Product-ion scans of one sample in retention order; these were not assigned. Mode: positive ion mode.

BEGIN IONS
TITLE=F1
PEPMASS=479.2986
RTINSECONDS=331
121.0154 34
263.1436 169
264.1414 50
272.1532 40
315.2135 41
319.2227 70
323.2113 41
324.2122 47
324.6905 32
326.1863 999
326.6884 521
327.1876 332
327.6843 120
329.2017 88
329.7072 40
335.1928 78
335.6947 66
336.1897 63
344.2069 35
344.7012 41
365.1891 31
477.2846 44
END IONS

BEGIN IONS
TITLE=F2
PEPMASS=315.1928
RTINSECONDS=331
67.0550 335
79.0546 166
81.0713 290
93.0704 155
95.0502 999
95.0870 368
105.0171 153
118.9979 274
119.0869 193
121.0161 251
123.1164 118
135.1202 112
137.0092 477
150.9755 130
153.0028 337
155.0211 154
171.0162 195
174.9561 162
190.9497 177
209.0154 133
211.0247 136
279.2287 119
END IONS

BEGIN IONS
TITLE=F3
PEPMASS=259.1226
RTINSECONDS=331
73.0478 127
75.0272 59
77.0057 55
95.0868 61
114.9538 84
118.9986 101
121.0171 56
133.0505 999
134.0519 107
135.0300 183
137.0080 151
149.0458 758
150.0453 157
151.0235 214
153.0061 89
155.0186 113
167.0563 274
168.0536 45
169.0349 133
170.0382 53
171.0179 47
190.9507 44
END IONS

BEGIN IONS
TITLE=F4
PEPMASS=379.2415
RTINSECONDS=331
69.0466 316
77.0068 999
95.0170 303
95.0852 322
121.0126 273
121.1026 299
135.1181 254
137.0078 638
139.0062 293
171.0757 254
173.0778 316
178.9692 339
190.9532 322
208.9383 319
226.9723 400
229.0069 296
323.2347 277
324.2380 351
325.2530 257
341.2420 358
363.2320 540
377.2281 286
END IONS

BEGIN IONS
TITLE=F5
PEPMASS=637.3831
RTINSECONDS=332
263.0906 39
319.2252 388
320.2266 65
321.2411 181
322.2502 48
323.2513 43
326.1826 79
329.1947 999
330.1962 259
331.1935 124
333.1753 48
335.2189 213
336.2233 151
337.2363 185
338.2366 58
339.2516 60
343.1744 389
344.1795 54
365.1782 45
367.2618 51
381.2458 38
383.2615 47
END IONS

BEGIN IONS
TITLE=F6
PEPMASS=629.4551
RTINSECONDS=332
194.9964 65
263.0978 52
303.1846 56
307.2261 59
309.2063 56
319.2266 372
320.2290 176
321.2031 76
321.2404 539
322.2056 73
322.2414 75
326.1878 106
329.1943 61
331.1908 72
333.2043 999
334.2090 212
335.2198 689
336.2238 145
337.2336 54
343.1774 110
344.1776 71
627.3638 53
END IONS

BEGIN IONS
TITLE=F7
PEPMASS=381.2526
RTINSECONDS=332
74.0592 941
77.0080 494
95.0851 989
102.0908 452
108.0892 441
114.9535 489
118.9940 638
121.0162 627
132.9646 462
137.0083 999
171.0160 739
190.9566 468
192.9736 569
193.0496 627
208.9655 478
209.0453 643
214.9831 531
247.1489 446
253.1505 489
325.2512 478
337.2067 521
363.2334 824
END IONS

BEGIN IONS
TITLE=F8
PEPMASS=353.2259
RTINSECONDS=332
77.0058 185
95.0874 178
99.0627 185
137.0075 151
191.1090 339
195.0870 181
199.1075 178
200.1180 362
209.1213 354
217.1247 213
218.1245 164
295.2828 181
301.1638 156
333.2043 213
335.2089 224
335.7112 222
337.2189 999
339.2310 229
343.2034 184
343.7019 168
351.2133 677
351.2986 350
END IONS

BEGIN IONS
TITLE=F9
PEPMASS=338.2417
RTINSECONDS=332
77.0050 181
81.0719 156
95.0856 234
107.0881 117
109.1028 164
137.0094 331
143.0530 131
157.0689 178
159.0849 237
171.0144 198
219.0848 113
221.1016 161
239.1119 168
275.1517 129
285.1687 192
303.1822 716
304.1811 161
319.2238 207
323.2406 842
336.2234 999
336.3206 172
338.2380 280
END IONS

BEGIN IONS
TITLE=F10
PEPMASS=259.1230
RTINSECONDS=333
73.0480 269
75.0275 76
79.0549 82
81.0695 92
91.0572 107
105.0737 65
114.9517 82
115.0006 82
118.9981 174
131.0325 84
133.0161 102
133.0516 954
134.0494 106
135.0293 335
137.0101 229
149.0454 999
150.0468 226
151.0247 367
153.0032 128
167.0570 174
169.0349 195
226.9773 62
END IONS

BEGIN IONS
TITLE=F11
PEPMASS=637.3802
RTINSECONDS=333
284.9580 39
291.1911 48
293.2143 56
307.2112 49
319.2264 429
320.2303 62
321.2394 212
322.2460 55
323.2530 48
329.1505 54
329.1949 999
330.1995 187
331.1932 99
333.2020 58
334.2052 38
335.2192 217
336.2199 127
337.2355 162
343.1749 421
367.2726 46
383.2606 45
385.0610 41
END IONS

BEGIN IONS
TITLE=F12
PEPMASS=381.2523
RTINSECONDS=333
69.0450 295
73.0473 343
74.0612 317
77.0061 276
95.0858 479
109.1015 349
121.0986 476
123.0141 279
132.9647 314
137.0112 999
145.0492 349
154.0027 390
168.0550 282
191.1060 289
193.0556 568
208.9606 266
226.9533 295
228.9893 352
335.1937 314
338.7366 282
363.2370 339
379.2243 339
END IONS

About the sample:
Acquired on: maXis
Study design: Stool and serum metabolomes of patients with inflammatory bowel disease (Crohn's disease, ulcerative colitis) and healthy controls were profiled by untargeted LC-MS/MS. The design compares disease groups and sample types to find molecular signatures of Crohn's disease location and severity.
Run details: run type: blank
Title: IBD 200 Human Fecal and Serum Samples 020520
